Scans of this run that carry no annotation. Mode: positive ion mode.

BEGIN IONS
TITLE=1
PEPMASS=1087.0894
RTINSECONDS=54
88.957 8
166.085 22
188.065 23
227.081 7
239.096 8
249.084 9
275.136 8
363.182 9
438.197 9
441.148 8
518.180 9
559.642 8
921.373 8
922.012 100
922.123 15
923.006 14
924.014 11
947.901 8
END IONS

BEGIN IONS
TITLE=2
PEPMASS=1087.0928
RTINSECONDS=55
166.061 8
166.084 12
188.066 23
227.087 6
268.064 6
623.267 8
922.007 100
923.006 25
923.062 15
924.017 8
END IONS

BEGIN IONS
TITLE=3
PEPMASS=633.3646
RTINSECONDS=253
147.076 21
213.122 100
214.127 14
217.128 11
229.153 37
230.112 95
230.157 21
244.129 64
245.115 16
296.197 13
329.228 12
365.219 17
399.200 20
400.207 18
453.236 20
523.257 16
620.347 14
631.337 18
END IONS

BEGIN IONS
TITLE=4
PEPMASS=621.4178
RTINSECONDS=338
87.101 17
119.068 13
135.078 18
167.020 16
185.072 13
214.092 13
227.178 13
281.057 13
283.130 13
319.179 14
345.019 13
355.240 13
397.180 13
413.259 21
438.244 18
447.212 13
509.017 17
621.415 100
END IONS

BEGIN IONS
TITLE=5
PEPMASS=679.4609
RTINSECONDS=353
123.051 14
144.085 17
211.141 13
217.131 16
245.004 12
370.983 12
373.138 15
377.062 14
394.187 20
458.856 18
461.210 12
478.032 12
485.073 12
510.571 12
552.298 12
605.833 12
641.560 16
679.460 100
END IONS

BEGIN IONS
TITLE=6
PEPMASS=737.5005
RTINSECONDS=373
130.995 7
166.081 10
169.019 10
228.164 7
245.096 7
247.077 6
247.833 10
283.153 8
308.026 7
337.033 7
360.803 7
437.194 82
437.261 6
438.200 28
550.965 6
620.956 8
641.271 7
737.500 100
END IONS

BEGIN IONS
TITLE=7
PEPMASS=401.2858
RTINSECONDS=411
120.912 14
135.002 10
135.088 9
149.013 12
175.111 13
184.984 11
216.920 10
262.085 11
266.094 10
267.016 10
284.081 10
285.188 10
296.291 23
296.976 10
297.292 9
312.990 10
345.125 10
401.285 100
END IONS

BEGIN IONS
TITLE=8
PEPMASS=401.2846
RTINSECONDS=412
110.094 11
143.091 12
149.012 11
154.940 10
166.999 10
213.051 10
232.966 10
238.853 10
250.976 14
256.129 11
270.091 12
296.292 24
297.295 22
305.776 15
314.976 9
357.097 10
359.068 9
401.289 100
END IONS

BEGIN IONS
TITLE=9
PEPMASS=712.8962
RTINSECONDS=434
135.115 13
164.002 19
175.090 11
256.983 14
258.116 14
332.922 12
341.233 14
456.963 11
463.214 12
473.215 12
534.190 13
575.502 100
575.580 18
576.506 19
611.826 16
644.897 12
667.886 11
698.295 14
END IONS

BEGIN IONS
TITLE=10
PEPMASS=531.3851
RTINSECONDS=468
145.064 13
157.091 13
163.001 9
172.036 9
177.111 15
183.059 12
186.122 10
186.907 13
200.954 12
221.147 12
291.048 10
321.281 9
334.000 13
343.215 12
395.785 12
402.808 10
490.111 10
531.384 100
END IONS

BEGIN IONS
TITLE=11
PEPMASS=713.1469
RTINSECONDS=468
164.008 27
214.071 14
265.248 14
308.288 12
368.234 12
417.142 15
485.220 14
488.598 13
504.085 14
530.232 18
532.206 12
562.929 12
575.500 100
576.506 40
577.512 21
596.332 15
603.519 12
670.467 13
END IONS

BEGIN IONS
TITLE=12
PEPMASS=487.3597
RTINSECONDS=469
162.053 8
175.022 8
175.040 7
199.101 8
220.751 8
256.980 8
261.017 8
266.918 8
291.198 6
292.930 7
316.782 8
340.891 10
377.961 7
408.153 6
428.431 9
434.332 10
485.321 7
487.360 100
END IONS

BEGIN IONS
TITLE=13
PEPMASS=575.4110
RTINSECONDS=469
135.009 12
176.065 9
215.073 9
240.161 8
243.171 10
244.052 9
252.967 11
258.860 12
304.169 8
327.295 11
362.815 11
439.980 8
456.168 8
473.253 10
481.253 11
523.351 9
559.350 9
575.416 100
END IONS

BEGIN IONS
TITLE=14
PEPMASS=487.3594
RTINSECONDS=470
109.097 8
131.006 7
135.000 11
164.931 7
188.924 10
199.127 8
246.868 9
250.967 12
268.112 7
271.092 10
302.680 9
314.057 8
314.889 7
363.088 10
420.173 7
474.868 8
477.206 11
487.362 100
END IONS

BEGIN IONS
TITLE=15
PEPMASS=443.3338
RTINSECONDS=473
115.101 9
129.099 9
162.053 9
167.012 9
181.064 8
198.992 8
203.051 11
249.097 11
271.239 8
271.963 7
283.264 10
284.264 8
285.261 10
300.304 7
341.211 8
349.846 8
441.405 11
443.332 100
END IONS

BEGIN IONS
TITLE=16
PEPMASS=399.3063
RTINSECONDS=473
95.085 11
135.007 13
150.133 14
158.940 7
192.959 5
213.990 7
230.980 9
242.282 7
273.112 7
294.014 9
296.288 9
301.133 9
337.811 13
340.249 14
378.266 8
399.306 100
END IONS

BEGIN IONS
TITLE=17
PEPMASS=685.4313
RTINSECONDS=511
89.058 9
101.057 9
135.120 10
242.286 7
280.263 8
351.320 7
353.264 100
354.269 13
355.261 6
453.425 9
463.367 7
465.345 6
465.381 8
549.500 7
567.012 8
571.494 8
669.474 7
685.437 55
END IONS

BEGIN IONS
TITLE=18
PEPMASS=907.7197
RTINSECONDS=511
87.044 6
185.989 8
206.124 8
290.042 8
312.202 7
322.008 7
465.354 100
466.357 40
466.522 8
467.349 11
468.359 7
548.961 8
552.507 6
663.500 8
667.018 7
717.403 8
862.422 6
905.608 7
END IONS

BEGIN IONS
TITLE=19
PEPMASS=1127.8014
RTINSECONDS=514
306.741 9
353.299 9
461.291 10
463.301 10
465.355 100
465.429 11
466.358 26
467.374 15
468.445 11
469.450 8
486.221 9
563.504 8
737.808 8
798.851 8
805.856 8
911.915 8
1081.014 8
1125.676 8
END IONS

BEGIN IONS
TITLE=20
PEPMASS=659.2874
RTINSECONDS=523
83.047 7
132.987 6
147.114 5
161.025 5
188.919 5
226.950 5
234.179 5
236.925 5
368.251 5
495.266 15
527.182 5
539.248 5
551.322 15
567.108 6
584.253 7
604.826 5
639.314 6
659.287 100
END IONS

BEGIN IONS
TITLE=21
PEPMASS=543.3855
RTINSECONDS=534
49.908 11
135.000 14
139.086 15
180.049 10
184.888 13
216.914 12
232.215 11
256.824 9
257.261 9
267.998 9
352.798 9
360.053 9
368.983 11
371.167 9
421.000 11
484.324 10
525.519 12
543.384 100
END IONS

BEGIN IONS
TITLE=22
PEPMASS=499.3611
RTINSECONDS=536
80.064 7
147.083 6
158.961 5
166.900 7
184.813 6
261.973 5
301.223 8
361.042 5
371.160 6
381.126 6
387.291 5
429.730 6
459.811 9
463.288 5
469.914 6
496.573 5
497.650 6
499.361 100
END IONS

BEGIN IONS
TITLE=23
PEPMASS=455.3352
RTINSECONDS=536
111.117 7
121.062 8
121.872 10
140.066 9
176.068 7
177.011 10
184.886 8
185.882 9
233.040 7
256.872 9
257.973 7
284.192 7
353.221 7
375.732 9
404.360 6
404.452 7
415.270 8
455.334 100
END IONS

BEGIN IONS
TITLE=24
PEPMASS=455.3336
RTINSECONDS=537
95.093 5
102.013 4
157.061 3
176.060 5
187.141 4
235.160 3
264.928 4
302.293 4
339.275 4
354.338 5
386.328 4
390.226 5
411.284 4
412.268 6
413.254 6
435.215 4
439.289 5
455.336 100
END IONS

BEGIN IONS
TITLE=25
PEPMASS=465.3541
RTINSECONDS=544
84.080 7
107.975 9
135.002 8
148.087 7
153.051 7
157.076 9
190.095 7
207.826 6
231.065 6
237.109 5
262.996 7
285.231 6
296.117 6
297.182 6
353.233 15
354.227 12
365.132 6
465.356 100
END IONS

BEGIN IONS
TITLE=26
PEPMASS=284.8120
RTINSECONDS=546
106.064 25
130.120 24
132.041 22
175.061 100
186.055 40
186.098 26
187.936 25
188.073 26
188.086 22
189.080 49
190.082 25
200.068 26
201.070 24
202.082 31
223.088 23
228.101 23
240.235 22
247.149 23
END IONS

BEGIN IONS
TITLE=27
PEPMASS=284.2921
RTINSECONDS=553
69.066 24
69.889 38
134.104 47
157.021 40
170.063 28
174.056 57
174.084 30
175.060 29
186.052 100
187.865 28
188.065 45
189.077 29
201.073 27
202.082 36
214.208 32
230.114 39
267.155 26
284.291 69
END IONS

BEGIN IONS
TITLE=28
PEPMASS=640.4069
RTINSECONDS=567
87.044 14
145.083 11
197.190 10
200.121 23
201.124 10
229.140 12
233.173 14
260.161 13
310.316 12
379.117 13
400.761 12
415.224 10
450.239 11
478.984 12
554.996 11
574.449 13
637.945 13
640.408 100
END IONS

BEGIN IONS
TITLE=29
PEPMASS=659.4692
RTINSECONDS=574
116.079 11
140.068 9
191.903 10
193.039 10
224.832 11
313.300 11
341.197 9
382.750 12
383.203 9
439.203 15
495.270 30
495.323 9
496.258 9
537.329 9
551.326 32
607.392 13
613.589 13
659.469 100
END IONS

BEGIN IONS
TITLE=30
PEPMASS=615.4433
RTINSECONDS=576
87.046 12
102.128 11
104.110 13
184.894 9
191.138 10
240.023 11
244.898 11
302.867 9
346.797 10
371.159 17
413.222 9
441.240 10
575.027 8
604.723 8
611.871 10
611.906 12
613.478 9
615.445 100
END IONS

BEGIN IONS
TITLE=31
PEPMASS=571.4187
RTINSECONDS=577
87.045 9
108.053 7
109.014 6
109.099 6
134.142 6
184.885 12
205.118 7
252.882 9
280.128 6
284.808 6
328.116 8
346.792 6
403.204 6
497.280 7
529.354 6
535.298 8
562.104 6
571.419 100
END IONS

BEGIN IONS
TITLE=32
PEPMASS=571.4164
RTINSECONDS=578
90.976 7
111.935 6
115.074 9
131.088 7
231.059 7
252.276 7
284.289 7
311.297 8
339.289 6
349.973 6
366.973 6
396.728 7
431.214 7
457.247 6
528.353 7
539.787 8
560.385 6
571.418 100
END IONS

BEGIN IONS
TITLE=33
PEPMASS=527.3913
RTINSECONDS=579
97.106 4
100.958 4
182.152 4
190.899 4
203.113 4
260.867 4
277.145 4
294.205 4
326.308 4
342.225 5
362.142 4
375.735 5
487.163 4
518.240 4
519.838 4
525.091 4
525.403 6
527.391 100
END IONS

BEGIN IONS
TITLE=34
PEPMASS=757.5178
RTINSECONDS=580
102.103 21
117.090 31
138.941 19
140.136 17
164.018 18
175.131 46
176.138 37
184.074 24
186.122 41
215.143 18
233.173 42
258.158 17
269.145 17
273.180 20
302.203 19
448.301 18
663.456 19
757.524 100
END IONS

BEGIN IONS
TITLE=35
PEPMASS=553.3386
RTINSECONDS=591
113.131 14
151.151 13
190.902 13
202.898 15
221.136 13
233.948 15
286.179 12
313.304 13
350.327 14
355.072 13
360.902 13
384.732 16
409.352 13
550.626 40
550.692 20
551.326 100
551.471 17
553.343 65
END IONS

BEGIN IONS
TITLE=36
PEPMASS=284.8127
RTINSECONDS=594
115.059 7
117.054 10
130.064 7
145.906 8
146.058 23
147.066 14
170.063 7
174.060 10
175.063 23
176.068 6
186.054 100
187.057 13
188.072 16
189.104 6
198.054 6
200.072 11
202.085 6
214.087 8
END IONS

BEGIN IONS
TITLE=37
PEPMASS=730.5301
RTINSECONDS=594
164.003 12
178.109 11
184.074 43
265.258 13
559.473 12
589.515 30
589.560 17
590.522 22
590.977 12
591.525 11
672.751 12
685.435 32
686.436 100
687.448 51
688.461 18
727.494 11
727.971 21
728.493 13
END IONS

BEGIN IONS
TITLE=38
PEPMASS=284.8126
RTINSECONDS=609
86.990 6
93.055 6
130.063 11
132.043 8
133.050 7
146.061 23
147.066 10
162.050 7
171.164 6
174.054 10
175.063 50
186.054 100
187.057 6
188.071 40
198.094 8
200.098 6
201.076 6
202.084 14
END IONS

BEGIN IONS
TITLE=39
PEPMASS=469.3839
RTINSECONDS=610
82.944 6
155.153 7
162.996 7
176.065 8
184.889 8
207.010 9
213.191 7
229.123 11
284.825 6
369.204 6
425.351 11
427.300 7
429.302 7
446.341 6
466.526 6
467.295 10
467.362 10
469.385 100
END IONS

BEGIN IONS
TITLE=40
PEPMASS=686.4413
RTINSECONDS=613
87.044 99
133.083 44
157.122 67
164.153 44
189.077 45
200.122 56
203.123 69
221.139 88
247.828 58
251.181 44
266.188 44
273.266 44
286.855 51
307.936 45
353.037 47
461.016 47
683.437 74
686.432 100
END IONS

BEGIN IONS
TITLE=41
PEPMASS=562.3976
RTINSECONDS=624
90.977 19
176.065 13
282.278 10
307.108 35
308.112 11
310.306 15
363.171 100
364.172 32
419.236 36
420.233 30
457.278 12
475.294 17
515.318 16
559.379 18
559.516 20
559.848 10
560.384 22
560.516 24
END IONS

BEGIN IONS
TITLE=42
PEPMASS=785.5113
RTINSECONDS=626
87.044 40
200.118 24
203.131 29
214.133 20
229.140 32
233.181 22
258.164 19
274.174 18
288.180 21
316.205 22
316.712 21
319.212 27
350.259 20
441.228 20
482.929 18
729.005 18
783.019 19
785.517 100
END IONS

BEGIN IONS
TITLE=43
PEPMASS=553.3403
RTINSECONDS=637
87.045 18
148.104 17
210.108 15
235.187 13
282.274 17
284.808 21
287.010 17
288.943 14
369.781 13
381.315 15
386.988 15
487.360 13
497.282 100
498.276 41
499.279 18
550.620 48
551.362 18
551.629 30
END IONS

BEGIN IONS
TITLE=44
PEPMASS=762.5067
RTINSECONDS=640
113.015 13
115.078 15
119.085 16
178.126 17
185.987 22
216.917 18
226.948 14
283.167 15
327.236 21
388.233 14
434.846 14
441.238 16
568.969 14
706.499 14
749.833 15
760.485 58
760.579 15
762.496 100
END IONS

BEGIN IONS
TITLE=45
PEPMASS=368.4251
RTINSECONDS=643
93.072 18
128.951 11
135.002 17
147.080 11
166.164 11
176.063 17
183.184 14
188.070 15
190.227 12
228.102 13
234.773 12
255.158 9
324.327 12
327.206 7
331.322 13
349.312 8
356.775 17
368.427 100
END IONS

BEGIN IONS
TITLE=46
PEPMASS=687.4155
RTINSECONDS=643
117.051 10
134.982 10
177.111 10
184.886 14
216.924 10
226.951 25
252.873 12
269.142 10
291.199 12
296.008 11
486.020 10
549.471 10
549.503 11
597.889 11
645.368 10
683.442 10
685.430 45
687.416 100
END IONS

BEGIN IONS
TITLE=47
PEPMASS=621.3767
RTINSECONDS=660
147.010 19
162.053 19
184.888 17
184.983 18
217.125 17
226.947 31
284.811 17
313.183 37
314.178 23
315.182 20
348.985 18
352.783 18
419.937 17
454.209 16
553.223 21
553.391 45
573.345 20
619.363 100
END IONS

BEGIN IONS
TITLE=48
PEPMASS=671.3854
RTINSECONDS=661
72.990 9
176.071 9
182.888 10
202.896 8
210.057 9
226.950 12
260.161 8
263.023 8
285.813 10
347.320 8
353.946 8
365.951 8
418.981 8
432.301 10
498.981 9
667.703 8
669.428 16
671.383 100
END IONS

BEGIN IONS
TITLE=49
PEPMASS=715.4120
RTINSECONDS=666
109.106 15
116.076 14
120.964 16
164.006 16
226.956 21
310.839 14
497.280 22
551.503 17
575.503 26
577.517 70
578.528 27
579.531 14
647.431 14
669.401 100
669.471 20
670.403 28
671.425 25
671.462 23
END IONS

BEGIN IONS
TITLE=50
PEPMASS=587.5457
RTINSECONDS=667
90.972 4
176.062 4
200.954 4
226.954 5
242.855 5
244.117 4
273.973 6
283.287 6
307.123 5
403.192 5
417.406 4
447.277 4
513.326 4
579.128 4
583.604 5
585.474 5
585.518 4
587.547 100
END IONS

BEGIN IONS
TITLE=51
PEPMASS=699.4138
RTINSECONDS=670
187.068 13
206.890 8
226.946 15
275.113 15
276.063 8
291.222 8
329.922 8
404.978 9
515.432 9
540.762 8
589.308 14
613.557 9
613.592 8
645.361 30
646.374 9
654.855 8
675.940 9
699.415 100
END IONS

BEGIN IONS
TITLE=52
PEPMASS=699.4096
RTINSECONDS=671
132.103 12
149.076 10
176.071 20
189.098 10
204.910 11
206.147 10
226.951 36
365.189 11
450.981 11
510.367 10
563.882 10
589.381 10
590.303 10
624.363 9
645.364 15
675.474 11
697.455 15
699.418 100
END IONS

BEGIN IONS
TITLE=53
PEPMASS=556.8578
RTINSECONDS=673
90.978 49
133.085 58
178.091 66
190.899 51
204.058 51
216.919 49
226.952 100
233.902 51
254.003 66
284.824 59
296.943 50
300.947 57
352.896 60
387.215 49
466.167 55
517.217 49
554.367 85
554.893 51
END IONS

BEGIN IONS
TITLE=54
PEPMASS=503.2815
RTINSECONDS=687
120.987 18
140.966 19
162.054 27
162.999 30
163.060 18
176.065 18
184.882 22
230.118 20
232.088 16
262.156 19
268.998 17
457.275 31
461.381 16
483.437 15
485.414 15
501.339 30
501.374 19
503.282 100
END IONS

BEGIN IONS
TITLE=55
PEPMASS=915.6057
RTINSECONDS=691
173.111 15
193.101 15
193.994 12
226.949 15
230.885 14
243.166 13
243.945 12
249.117 19
294.950 16
343.932 12
362.931 12
414.902 12
464.916 12
481.299 13
646.876 14
669.844 13
913.618 12
915.607 100
END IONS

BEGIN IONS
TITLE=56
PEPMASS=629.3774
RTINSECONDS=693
89.061 9
106.967 6
157.082 12
158.964 9
196.196 7
218.913 7
253.212 5
275.137 6
299.257 6
335.832 5
348.982 5
357.159 7
440.204 6
501.383 6
501.570 6
571.274 5
626.700 6
629.374 100
END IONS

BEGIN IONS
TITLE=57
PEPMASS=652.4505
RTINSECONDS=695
226.949 36
233.915 15
269.002 14
311.011 25
383.150 16
439.205 22
439.251 14
450.001 15
495.267 97
496.274 62
497.273 18
551.328 91
552.334 33
557.380 16
569.358 17
607.392 100
608.393 40
609.397 21
END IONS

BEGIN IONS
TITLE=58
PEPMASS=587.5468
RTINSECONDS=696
90.978 8
99.077 7
106.942 8
137.145 11
156.987 8
158.968 8
181.953 8
200.949 8
228.020 7
242.286 8
313.033 7
417.098 7
427.737 8
459.320 7
520.269 7
525.410 7
543.336 7
587.548 100
END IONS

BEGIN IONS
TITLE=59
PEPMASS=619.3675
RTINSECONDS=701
133.085 18
142.944 18
158.015 20
162.054 25
174.014 16
174.045 21
176.066 31
216.919 32
218.919 31
226.953 28
282.977 18
343.224 19
393.311 18
415.282 21
460.336 17
573.357 22
617.394 28
619.363 100
END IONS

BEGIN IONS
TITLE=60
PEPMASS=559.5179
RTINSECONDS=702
78.922 20
107.971 15
153.140 17
176.065 24
181.019 13
201.104 14
216.923 27
218.915 14
226.948 24
227.001 12
227.951 15
228.952 13
242.278 15
281.280 13
284.819 14
286.038 14
288.950 13
559.515 100
END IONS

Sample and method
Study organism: Homo sapiens
MS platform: maXis
Preparation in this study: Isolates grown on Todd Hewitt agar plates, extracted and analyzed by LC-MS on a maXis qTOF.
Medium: Todd Hewitt agar
Material: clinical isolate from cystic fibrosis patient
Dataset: CF Strains Todd Hewitt Agar
